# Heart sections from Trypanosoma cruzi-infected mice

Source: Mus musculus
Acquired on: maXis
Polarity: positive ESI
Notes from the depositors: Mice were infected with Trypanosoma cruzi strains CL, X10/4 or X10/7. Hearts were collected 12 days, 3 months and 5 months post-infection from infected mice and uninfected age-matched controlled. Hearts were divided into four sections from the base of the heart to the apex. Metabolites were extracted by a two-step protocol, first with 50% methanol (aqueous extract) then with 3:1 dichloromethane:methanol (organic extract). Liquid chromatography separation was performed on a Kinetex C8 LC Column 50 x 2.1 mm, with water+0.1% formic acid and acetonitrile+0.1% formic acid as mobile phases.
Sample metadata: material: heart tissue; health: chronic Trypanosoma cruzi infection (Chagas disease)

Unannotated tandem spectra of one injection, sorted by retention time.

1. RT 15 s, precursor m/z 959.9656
122.9253 17
185.9607 38
191.0417 8
191.0732 15
201.9336 15
239.9944 9
242.9219 8
277.0312 8
281.0163 9
321.9283 13
337.9059 8
350.9541 10
445.9591 8
470.9213 8
582.7865 9
629.9833 8
957.9920 8
959.9673 100

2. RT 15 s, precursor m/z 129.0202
75.9451 17
82.0139 11
83.0143 13
84.0402 40
84.0825 17
86.9956 72
87.9941 32
96.9876 17
98.9849 18
100.0241 16
105.0038 100
106.0027 13
118.0350 30
122.9614 12
123.0154 88
124.0164 15
125.0136 15
129.0206 30

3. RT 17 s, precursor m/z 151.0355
82.0124 17
83.0137 3
84.0107 4
85.0487 3
86.9921 56
87.9934 9
91.0719 5
96.9863 15
100.0231 22
105.0027 100
110.0108 6
110.0594 4
118.0341 23
122.0585 6
123.0137 74
128.0206 19
136.0354 3
146.0282 23

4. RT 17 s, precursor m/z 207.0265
79.0556 14
84.9539 10
86.0290 10
100.0213 16
105.0703 20
107.0526 10
145.9741 10
148.9645 12
150.0620 10
156.9742 23
166.0003 24
174.9861 28
181.9941 32
184.0123 100
184.9648 16
185.0141 30
189.0213 13
197.9985 10

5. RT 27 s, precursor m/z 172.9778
84.9596 100
90.9019 10
90.9439 13
105.9344 14
114.9694 28
117.9444 12
118.0324 13
119.9489 25
128.9361 11
129.0750 13
132.0080 14
136.9305 37
136.9530 22
145.0023 14
146.9623 19
149.9600 7
154.9380 11
154.9665 13

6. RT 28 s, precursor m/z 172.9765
84.9606 100
86.9499 19
97.0070 18
97.9785 23
100.0211 14
104.0320 18
116.9666 13
119.9463 12
126.9976 18
131.0151 17
136.9249 27
144.9797 17
146.9613 20
149.9607 14
150.0103 10
154.9394 10
155.9653 12
167.9498 17

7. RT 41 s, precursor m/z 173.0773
74.9528 17
84.9581 100
90.9034 13
90.9478 25
102.9700 37
112.0723 16
113.9614 7
118.9434 12
121.0349 6
125.9812 12
126.9681 10
128.9514 6
136.9284 10
146.9586 26
147.0191 6
148.9780 14
152.9590 5

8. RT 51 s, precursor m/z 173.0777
84.9588 100
85.9622 7
88.9540 10
89.9077 8
90.9045 8
102.9706 34
104.9651 7
105.0017 6
118.0126 10
118.9083 7
120.9798 20
122.0171 19
123.0183 5
125.9629 10
137.0107 9
138.9919 19
154.9441 9
173.0773 17

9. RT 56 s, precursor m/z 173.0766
84.9400 12
84.9606 100
91.9488 9
102.9686 16
103.0540 10
120.0243 8
120.9756 5
128.9838 14
157.0153 8
173.0788 17

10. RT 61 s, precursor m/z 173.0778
83.9266 6
84.9599 100
88.9544 9
93.0358 13
99.0076 21
105.0001 8
119.9617 10
120.9814 20
122.0139 7
122.9748 9
123.0134 6
136.9291 10
145.0076 5
146.9621 10
149.9470 12
150.9963 6
154.9383 18
167.0242 14

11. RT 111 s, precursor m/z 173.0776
84.9601 100
90.9043 13
99.0003 8
117.0688 11
120.9791 19
126.9739 10
136.9301 5
142.9893 10
173.0767 13

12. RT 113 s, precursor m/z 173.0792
80.9325 13
84.9593 100
102.9727 9
122.0188 8
126.0920 10
126.9734 9
129.1316 9
136.9284 10
138.9932 8
148.0881 4
149.9817 10
173.0809 6

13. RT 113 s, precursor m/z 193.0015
81.0298 15
83.9749 17
84.9616 100
91.0552 29
105.0482 15
107.0474 12
119.0028 12
120.9774 14
135.0430 67
138.9939 17
149.9595 15
164.9814 23
166.0107 13
168.9259 13
181.0708 17
181.1424 29
182.9777 21
183.0168 17

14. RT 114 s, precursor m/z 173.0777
84.9597 100
89.9392 16
90.9028 16
98.9764 11
102.9707 34
105.0042 16
109.9545 5
119.0882 20
120.9589 11
138.9913 12
139.0346 12
146.9561 13
152.9538 15
167.9662 16

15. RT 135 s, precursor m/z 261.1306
83.0514 10
86.0955 12
91.0564 17
93.0744 10
96.0569 18
108.0840 10
111.0839 12
119.0348 10
120.0801 16
123.0813 19
127.0768 12
131.0847 13
134.0578 15
154.9388 11
172.0864 11
178.9792 10
189.0426 11
261.1317 100

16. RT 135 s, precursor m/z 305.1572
75.0475 5
84.0799 11
94.0695 4
107.0866 6
110.0713 6
111.0680 5
112.0862 7
133.1001 6
135.0402 9
136.0599 6
162.1273 4
174.0676 5
214.1033 6
219.1156 5
221.1052 5
247.1086 5
303.1479 7
305.1581 100

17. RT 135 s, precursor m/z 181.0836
91.0484 6
93.0670 11
95.0817 5
103.0255 7
103.0543 19
108.9590 5
113.0341 6
118.9424 7
119.0717 11
120.0817 100
121.0659 5
138.0950 5
150.0563 5
152.1077 5
158.9726 5
164.0777 6
164.1414 5
181.0838 11

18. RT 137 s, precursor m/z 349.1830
84.0446 6
84.0787 15
86.0968 9
87.0257 6
98.0648 5
105.0451 6
106.0620 8
107.0508 8
118.0613 12
120.0829 11
123.0550 7
136.0663 5
138.0917 6
158.0795 5
184.0720 6
269.0976 6
293.1432 6
349.1827 100

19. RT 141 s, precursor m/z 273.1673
79.0539 9
84.0857 6
93.0678 7
97.0644 6
105.0662 7
109.0621 12
115.0555 5
123.0788 7
133.0981 5
137.0954 11
144.9630 5
147.0791 7
148.1230 4
169.0882 6
181.1296 4
198.1333 5
242.9685 4
273.1672 100

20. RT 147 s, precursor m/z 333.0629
81.0707 15
95.0481 13
95.0845 23
99.0449 28
109.0650 17
111.0455 17
115.0607 15
123.0805 20
129.0695 13
135.1175 14
137.0418 24
145.1025 14
159.1165 14
167.9163 14
184.9555 24
270.9717 13
289.1146 13
333.0652 100

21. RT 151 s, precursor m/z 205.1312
80.0494 12
104.0591 13
104.9837 13
105.0699 14
106.0618 12
107.0877 15
108.0824 13
111.9640 11
118.9419 14
122.0750 11
130.0799 17
133.1007 11
155.0075 13
156.9986 12
163.1161 16
168.9823 14
178.1205 20
205.1321 100

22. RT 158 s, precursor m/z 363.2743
75.0243 6
93.0374 6
95.0841 9
119.0004 9
121.0137 14
122.9938 7
123.0778 6
137.0083 33
153.0026 35
155.0184 48
156.0206 7
156.9979 13
171.0139 100
172.0153 12
172.9938 10
189.0255 5
251.1497 11
363.2722 5

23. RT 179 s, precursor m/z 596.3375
86.0961 34
87.0997 2
98.9832 4
104.1063 3
124.9994 36
143.0109 2
184.0732 100
185.0770 6
596.3453 7

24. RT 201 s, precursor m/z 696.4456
86.0961 25
87.0982 2
98.9827 2
104.1063 2
124.9995 22
184.0730 100
185.0759 6
186.0811 1
646.4088 3
696.4428 2

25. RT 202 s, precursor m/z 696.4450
86.0960 32
87.0995 3
98.9835 2
104.1059 4
124.9995 24
143.0092 2
184.0733 100
185.0758 5
186.0779 1
646.4071 3
696.4434 1

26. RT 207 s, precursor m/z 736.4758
79.0535 1
81.0335 1
86.0958 22
87.0996 2
98.9841 1
104.1061 1
124.9994 19
184.0735 100
185.0765 5
186.0796 1
686.4384 3
687.4466 2
736.4793 2

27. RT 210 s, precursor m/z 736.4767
79.0531 3
81.0695 1
86.0959 22
87.0989 1
95.0868 1
98.9835 2
104.1072 1
107.0493 1
124.9992 16
131.0856 2
143.0077 1
184.0733 100
185.0766 5
341.3054 2
477.3604 2
686.4525 2
734.4606 1
736.4833 1

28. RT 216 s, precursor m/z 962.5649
86.0956 16
87.0993 2
104.1060 1
124.9997 11
184.0728 100
185.0766 6
222.0853 1
224.1043 1
962.5627 2

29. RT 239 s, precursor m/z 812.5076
79.0535 2
81.0706 1
86.0960 24
91.0533 2
93.0697 2
95.0831 2
98.9829 2
104.1068 2
105.0692 2
117.0688 1
119.0858 1
124.9996 17
131.0872 1
143.0866 1
184.0731 100
185.0759 5

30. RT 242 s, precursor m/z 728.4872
86.0963 23
87.0987 2
98.9822 2
104.1067 3
124.9999 19
184.0732 100
185.0772 4
186.0783 1
728.4888 5

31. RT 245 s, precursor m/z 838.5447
79.0542 3
81.0697 2
86.0959 22
91.0533 1
93.0692 2
95.0848 1
98.9842 2
104.1067 3
117.0681 1
119.0844 2
124.9994 14
131.0846 2
184.0732 100
185.0755 7
186.0782 1
341.3060 2
834.5419 1
836.5443 1

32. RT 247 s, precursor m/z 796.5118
79.0551 2
81.0694 2
86.0961 20
87.0996 2
91.0537 2
93.0692 2
95.0849 2
98.9851 1
104.1063 3
105.0711 1
117.0656 1
124.9989 17
143.0105 1
155.0838 1
184.0731 100
185.0768 6
796.5129 2

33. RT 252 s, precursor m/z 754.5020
86.0960 25
87.0978 1
98.9822 2
104.1057 2
124.9991 20
184.0733 100
185.0758 4
754.5003 5

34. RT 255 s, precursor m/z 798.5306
79.0539 2
81.0694 3
83.0857 1
86.0964 21
87.1008 1
91.0540 3
95.0844 2
98.9833 2
104.1069 2
119.0845 1
124.9994 15
184.0732 100
185.0766 7
313.2755 1
798.5283 2

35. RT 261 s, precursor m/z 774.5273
79.0545 1
86.0957 22
87.1000 2
93.0702 2
95.0841 2
98.9830 2
104.1077 2
124.9992 19
184.0732 100
185.0752 7
186.0758 1

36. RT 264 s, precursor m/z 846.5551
79.0538 1
86.0961 20
87.1001 1
98.9842 2
104.1066 1
124.9997 16
184.0735 100
185.0768 6

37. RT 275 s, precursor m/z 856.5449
79.0535 2
81.0695 2
83.0855 1
85.1007 1
86.0959 22
87.0988 1
91.0536 2
93.0700 1
95.0855 2
104.1064 2
105.0685 2
124.9993 15
146.9813 1
184.0732 100
185.0762 8
310.3118 1
341.3042 2
854.5477 1

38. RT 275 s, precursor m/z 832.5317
86.0958 17
98.9836 1
104.1062 2
124.9993 14
184.0731 100
185.0758 3

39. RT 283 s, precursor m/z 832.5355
79.0542 2
81.0687 2
86.0960 20
91.0545 1
95.0848 1
98.9833 1
104.1061 3
124.9997 13
131.0864 1
184.0733 100
185.0764 2

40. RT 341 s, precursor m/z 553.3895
105.9736 8
184.0654 9
312.1764 15
313.1795 69
314.1764 17
408.2400 5
533.5262 14
553.3956 100

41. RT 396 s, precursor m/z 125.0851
80.0473 17
83.0587 100
84.0603 27
107.0570 11
108.0589 33
116.9721 10

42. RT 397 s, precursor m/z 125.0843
83.0608 87
84.0454 58
107.0596 100
125.0810 73

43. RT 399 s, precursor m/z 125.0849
83.0602 100
84.0498 16
85.8683 5
97.0466 12
107.0571 19
116.9751 14
125.0873 56

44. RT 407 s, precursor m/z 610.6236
85.1006 4
86.0953 7
95.0856 4
125.0003 8
184.0735 38
262.2527 5
280.2703 3
281.2961 7
282.2799 97
283.2835 18
299.3043 8
300.3113 4
309.3261 9
310.3099 100
311.3141 23
327.3366 16
565.5679 12
566.5687 5

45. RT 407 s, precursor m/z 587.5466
87.0452 3
88.0794 5
101.0595 3
115.0511 3
121.1017 4
123.1155 3
125.0013 3
167.0257 3
168.0611 3
184.0763 11
250.2474 4
262.2549 7
280.2614 4
284.2869 7
306.1295 4
309.2801 3
447.4244 3
587.5485 100

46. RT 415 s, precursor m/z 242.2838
85.1010 8
91.0289 8
111.0394 7
118.0309 9
129.0449 6
133.0216 11
152.0275 8
161.0725 8
170.0925 9
200.1046 9
201.0943 10
217.0461 5
223.1606 9
225.1378 4
226.2110 7
227.1129 5
242.2855 100

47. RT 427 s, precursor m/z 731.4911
75.0992 5
86.0947 9
87.0435 12
121.0988 5
124.9982 8
184.0729 60
327.0794 24
337.2737 10
383.1425 6
439.1994 14
495.2718 23
496.2753 5
607.3928 11
685.4374 6
686.4389 94
687.4419 100
688.4517 15
731.4947 8

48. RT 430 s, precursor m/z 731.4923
75.0963 9
86.0964 15
124.9997 10
184.0726 31
327.0762 19
383.1433 9
439.2079 22
440.2162 6
495.2695 12
535.2943 6
551.3306 6
607.3954 11
663.4548 9
686.4407 68
687.4452 100
688.4457 16
689.4606 7
731.4962 9

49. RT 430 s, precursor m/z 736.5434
75.0997 43
86.0965 29
125.0012 19
147.1151 7
184.0736 100
327.0776 14
439.2020 7
440.2080 20
479.2310 13
495.2628 12
496.2706 11
525.8708 10
535.2931 8
536.2918 8
591.3598 8
647.4251 15
722.3726 10
736.5417 22

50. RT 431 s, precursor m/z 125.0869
81.0524 41
83.0550 40
84.0536 100
95.0488 16
96.0377 26
98.0683 34
107.0477 39
110.0775 50

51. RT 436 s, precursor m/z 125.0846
80.0518 9
81.0520 10
83.0613 100
84.0427 12
84.0571 7
107.0628 13
119.9617 15
125.0883 71

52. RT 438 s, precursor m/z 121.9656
80.0497 100
83.0589 29
95.0538 16
96.0468 21
98.9470 18
100.9456 9
105.0427 39

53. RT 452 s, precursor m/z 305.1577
132.0818 16
143.0621 16
180.1387 16
190.1627 22
202.1139 11
209.0892 26
213.0968 8
219.1118 8
222.0822 18
231.1929 11
244.1645 13
264.1870 13
303.1205 14
303.1414 11
305.1554 100

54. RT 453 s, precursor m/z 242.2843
85.0956 7
113.0161 12
123.0785 8
129.0490 29
146.0847 10
147.0438 8
172.0839 5
173.1031 5
197.0797 4
207.0922 6
239.7281 6
242.2860 100

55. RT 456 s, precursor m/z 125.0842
80.0511 9
81.0541 11
82.0530 7
83.0601 100
84.0525 16
86.0878 2
97.0420 5
98.0688 4
102.9515 3
107.0563 7
108.0430 5
110.0190 4
125.0875 75

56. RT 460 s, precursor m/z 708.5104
91.0518 22
147.1176 32
184.0710 44
307.1017 30
327.0750 81
328.0792 18
383.1392 100
384.1525 34
439.2051 85
440.2084 39
495.2653 97
496.2698 42
551.3276 78
552.3295 31
607.3878 75
608.4009 41
663.4574 33
664.4557 27

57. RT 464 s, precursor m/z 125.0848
83.0593 100
84.0327 5
84.0568 9
85.0785 4
88.9922 2
97.0445 3
107.0616 14
110.0827 5
125.0869 43

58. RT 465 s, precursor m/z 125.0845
78.0359 13
80.0492 20
81.0542 21
82.0612 5
82.9351 8
83.0588 87
83.9709 9
84.0474 20
84.0626 18
100.9469 7
107.0601 54
108.0554 7
109.0511 7
125.0831 100

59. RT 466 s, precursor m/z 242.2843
77.0089 6
85.1040 5
113.0194 7
120.0767 3
120.0980 6
129.0485 15
131.0317 6
145.0458 5
157.0988 5
159.0900 7
160.0903 5
173.1078 5
186.0961 3
199.2103 3
223.0965 2
224.1584 5
242.2856 100

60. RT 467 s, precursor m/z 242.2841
129.0458 21
137.0221 4
155.0456 2
168.0627 4
172.1117 3
175.1298 5
198.2153 4
223.1646 9
226.2159 7
227.0996 4
240.7460 3
242.2852 100

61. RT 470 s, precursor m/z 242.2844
95.0473 11
129.0445 27
129.0829 7
129.1440 5
131.0260 12
145.0404 13
147.0339 16
147.0807 11
197.1350 18
201.1515 15
223.1569 12
242.2852 100

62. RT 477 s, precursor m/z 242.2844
111.0375 4
113.0155 4
114.0329 6
119.0608 9
129.0350 7
130.0513 4
131.0258 5
133.0259 7
145.0418 13
147.0355 14
154.0467 5
159.0907 6
167.0853 6
201.1130 3
203.0056 7
212.1245 5
242.2854 100

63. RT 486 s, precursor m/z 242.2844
105.0692 6
125.0579 7
129.0473 36
145.0486 6
147.0524 9
159.0679 7
160.0964 6
164.1084 6
170.0844 3
202.1764 7
229.1917 6
242.2865 100

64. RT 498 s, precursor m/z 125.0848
80.0482 16
83.0599 93
84.0539 29
85.0458 11
97.0773 12
106.0283 11
107.0617 19
116.9705 6
125.0861 100

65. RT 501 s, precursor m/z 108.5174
80.0482 100
97.0056 33

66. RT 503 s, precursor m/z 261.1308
80.0498 14
81.0692 7
83.0900 14
91.0563 10
124.1140 9
131.9867 16
145.0409 12
148.1058 8
149.0800 6
174.1233 10
201.0779 7
204.1387 9
220.1682 6
223.1335 5
228.8865 9
244.1045 11
261.1310 100

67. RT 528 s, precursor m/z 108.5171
84.0022 30
88.0068 22
94.8581 4
94.9452 9
97.0040 13
98.9509 11
102.9529 8
106.0143 100

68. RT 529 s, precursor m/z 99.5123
74.9369 4
79.0519 3
84.9442 8
88.0017 19
89.0047 8
92.9485 4
95.9508 3
97.0096 100
97.1291 7
98.0084 11

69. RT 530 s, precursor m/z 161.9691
75.9447 13
78.9311 13
79.0554 20
81.0329 12
92.9459 12
93.9548 30
94.9622 15
96.9432 21
102.9530 27
116.9710 100
117.9576 6
118.9410 7
118.9591 5
122.0767 12
125.9496 18
126.9696 11
133.9537 10
134.0547 14

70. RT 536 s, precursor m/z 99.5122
88.0033 52
88.0247 29
90.9492 45
92.9454 16
96.0085 37
97.0108 100

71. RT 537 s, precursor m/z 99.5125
76.9319 33
87.0055 71
90.9451 14
93.0791 22
93.9569 41
95.9537 30
96.0087 38
97.0098 100

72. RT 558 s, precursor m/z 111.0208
77.9982 11
87.0028 100
88.0056 5
88.9527 4
90.9470 11
91.0985 8
96.0089 77
97.0094 45
98.0017 2
98.8778 7
99.9465 15
99.9943 2
100.9420 5
102.9539 4
105.0127 18
106.0150 34
108.9591 21

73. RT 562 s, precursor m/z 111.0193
74.9739 4
76.0010 6
77.9990 6
85.0002 8
87.0052 100
88.0056 19
89.9501 7
90.9482 14
96.0095 49
97.0087 29
97.0267 8
98.0077 6
99.9476 12
102.9527 6
105.0123 14
106.0137 37
108.9596 2

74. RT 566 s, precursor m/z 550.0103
74.9362 39
84.9611 32
95.0091 28
115.9601 100
135.9664 23
151.9816 23
232.8565 27
234.9212 32
245.9337 48
246.9231 47
247.9295 36
321.9339 25
339.8463 26
346.8223 23
359.9613 26
431.9553 27
470.9707 23
527.0044 28
